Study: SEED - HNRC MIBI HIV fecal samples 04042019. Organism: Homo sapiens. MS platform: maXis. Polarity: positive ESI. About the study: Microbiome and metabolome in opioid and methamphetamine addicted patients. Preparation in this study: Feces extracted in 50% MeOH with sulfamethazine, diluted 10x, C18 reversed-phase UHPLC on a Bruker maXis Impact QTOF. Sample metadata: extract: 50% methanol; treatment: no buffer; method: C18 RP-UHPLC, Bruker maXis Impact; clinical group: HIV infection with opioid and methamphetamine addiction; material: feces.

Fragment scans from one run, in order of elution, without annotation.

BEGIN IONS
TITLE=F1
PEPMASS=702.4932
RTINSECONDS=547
702.493 100
449.289 1
END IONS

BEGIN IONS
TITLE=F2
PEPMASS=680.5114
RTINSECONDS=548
680.513 4
569.392 2
568.391 5
536.539 3
500.350 4
499.347 10
498.345 32
446.709 3
386.295 3
386.222 11
299.240 6
298.239 17
277.221 2
255.213 13
254.211 100
233.193 5
226.216 3
184.076 2
166.095 2
147.082 2
END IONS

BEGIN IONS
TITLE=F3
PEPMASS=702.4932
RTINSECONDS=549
702.492 100
449.296 1
184.072 2
END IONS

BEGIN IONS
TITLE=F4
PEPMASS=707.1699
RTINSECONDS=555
707.170 100
704.499 4
446.707 3
430.096 4
361.027 6
357.069 6
356.071 3
355.071 4
284.813 6
282.049 4
226.947 3
184.887 5
184.071 8
END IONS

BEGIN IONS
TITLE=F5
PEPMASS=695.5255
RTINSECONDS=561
695.522 100
184.887 4
END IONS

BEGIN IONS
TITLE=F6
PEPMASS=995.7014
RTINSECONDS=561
995.705 100
309.278 2
END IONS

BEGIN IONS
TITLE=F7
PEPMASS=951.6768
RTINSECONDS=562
951.676 100
947.720 1
310.281 1
309.277 3
END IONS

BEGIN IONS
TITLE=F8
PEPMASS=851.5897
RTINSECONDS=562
851.587 100
227.198 2
184.067 1
END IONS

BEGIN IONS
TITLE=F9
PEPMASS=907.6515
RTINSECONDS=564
907.649 100
310.285 1
309.277 1
END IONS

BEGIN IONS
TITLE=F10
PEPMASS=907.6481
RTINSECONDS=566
907.648 100
905.656 2
310.284 1
309.279 3
END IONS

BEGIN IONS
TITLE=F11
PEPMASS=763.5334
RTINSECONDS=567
763.534 100
227.200 1
END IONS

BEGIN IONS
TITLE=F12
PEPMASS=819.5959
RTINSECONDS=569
819.597 100
819.404 1
818.579 1
END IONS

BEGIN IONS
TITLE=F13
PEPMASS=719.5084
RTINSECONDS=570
719.507 100
227.194 1
END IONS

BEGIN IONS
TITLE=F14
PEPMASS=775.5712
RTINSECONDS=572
775.571 100
774.557 1
END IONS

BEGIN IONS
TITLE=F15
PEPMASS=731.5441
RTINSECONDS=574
731.544 100
731.375 1
END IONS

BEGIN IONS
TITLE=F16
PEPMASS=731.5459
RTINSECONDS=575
731.545 100
729.523 5
342.779 2
284.812 2
184.073 2
END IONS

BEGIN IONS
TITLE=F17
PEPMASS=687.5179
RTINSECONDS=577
687.518 100
685.406 1
284.817 1
184.888 1
END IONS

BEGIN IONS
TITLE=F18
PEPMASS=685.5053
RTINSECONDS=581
685.504 100
190.904 6
165.088 4
END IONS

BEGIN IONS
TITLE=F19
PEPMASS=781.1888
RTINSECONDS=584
781.187 100
429.083 4
371.105 4
357.076 4
356.075 5
355.071 5
352.814 4
299.065 4
284.817 6
216.920 4
149.046 6
END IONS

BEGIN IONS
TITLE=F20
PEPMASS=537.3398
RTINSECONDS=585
537.340 100
499.270 2
299.304 2
284.810 1
283.283 2
282.281 15
281.292 3
259.115 2
184.888 4
80.947 1
END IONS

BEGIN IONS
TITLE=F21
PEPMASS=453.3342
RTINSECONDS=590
453.339 9
451.286 3
450.294 28
188.040 13
187.036 100
185.892 4
184.890 9
END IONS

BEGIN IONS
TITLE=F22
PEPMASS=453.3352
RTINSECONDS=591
453.331 8
451.297 11
450.291 26
318.785 4
188.039 13
187.037 100
184.886 12
END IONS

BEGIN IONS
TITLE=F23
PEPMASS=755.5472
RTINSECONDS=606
755.543 100
216.919 8
196.865 5
140.070 5
80.946 8
END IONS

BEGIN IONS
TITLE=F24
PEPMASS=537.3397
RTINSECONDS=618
537.341 100
318.786 1
299.308 2
283.281 2
282.281 10
281.297 1
208.887 1
184.892 2
82.945 1
80.946 2
END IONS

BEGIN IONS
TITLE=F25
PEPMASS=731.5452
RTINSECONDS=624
731.543 100
729.418 2
196.863 2
END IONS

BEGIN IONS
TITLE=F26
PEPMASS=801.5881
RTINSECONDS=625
801.589 100
226.958 2
END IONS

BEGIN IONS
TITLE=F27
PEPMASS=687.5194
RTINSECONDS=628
687.519 100
685.496 4
685.436 12
685.387 4
216.924 8
END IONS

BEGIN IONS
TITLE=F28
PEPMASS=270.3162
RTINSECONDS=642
270.315 100
186.222 49
END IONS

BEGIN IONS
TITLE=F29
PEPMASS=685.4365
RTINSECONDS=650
685.565 1
685.437 100
685.269 1
END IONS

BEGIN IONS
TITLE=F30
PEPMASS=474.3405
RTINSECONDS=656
474.341 100
471.333 5
471.298 3
209.049 14
208.042 16
END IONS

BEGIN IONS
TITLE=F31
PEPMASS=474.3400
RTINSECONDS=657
474.341 100
471.328 13
209.051 13
208.043 17
158.962 5
END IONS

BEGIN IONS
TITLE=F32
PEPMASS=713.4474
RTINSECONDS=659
713.447 100
216.923 2
END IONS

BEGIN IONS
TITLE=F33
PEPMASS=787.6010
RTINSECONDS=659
787.601 74
624.551 5
623.553 13
188.039 14
187.037 100
END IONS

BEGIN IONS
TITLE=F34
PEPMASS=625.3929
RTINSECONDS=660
625.393 100
623.031 23
622.030 95
558.016 8
541.007 3
540.009 15
477.989 6
475.996 3
457.985 2
415.972 3
413.980 2
393.973 2
311.949 2
274.933 2
265.273 2
264.269 9
236.237 2
END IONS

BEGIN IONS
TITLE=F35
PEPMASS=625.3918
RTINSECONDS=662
625.394 100
623.034 25
622.031 87
558.018 3
541.012 2
540.008 10
477.988 5
475.997 3
455.987 3
414.971 2
413.979 3
393.973 4
351.965 3
331.954 3
265.270 2
264.268 9
250.253 2
236.238 2
END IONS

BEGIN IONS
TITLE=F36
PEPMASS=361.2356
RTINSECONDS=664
361.235 100
90.976 7
END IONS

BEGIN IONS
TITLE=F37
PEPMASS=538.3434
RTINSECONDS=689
538.343 50
300.310 4
299.303 16
284.281 3
283.282 17
282.280 100
281.295 14
END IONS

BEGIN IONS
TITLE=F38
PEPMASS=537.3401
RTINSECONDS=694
537.339 100
300.309 2
299.307 7
284.293 1
283.285 4
282.280 29
281.297 6
END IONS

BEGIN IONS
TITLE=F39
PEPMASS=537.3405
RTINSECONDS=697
537.340 100
425.213 1
300.306 2
299.307 2
283.285 2
282.280 15
281.295 3
END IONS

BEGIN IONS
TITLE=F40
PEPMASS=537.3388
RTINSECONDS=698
537.340 100
299.306 5
283.285 2
282.278 16
281.296 3
END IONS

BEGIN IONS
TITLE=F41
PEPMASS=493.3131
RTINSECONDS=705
493.452 2
493.314 100
493.222 3
END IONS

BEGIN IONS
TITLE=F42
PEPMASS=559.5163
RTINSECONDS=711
559.516 100
542.543 5
END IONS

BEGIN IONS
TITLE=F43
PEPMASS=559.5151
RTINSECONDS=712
559.516 100
559.443 5
559.387 13
559.124 7
END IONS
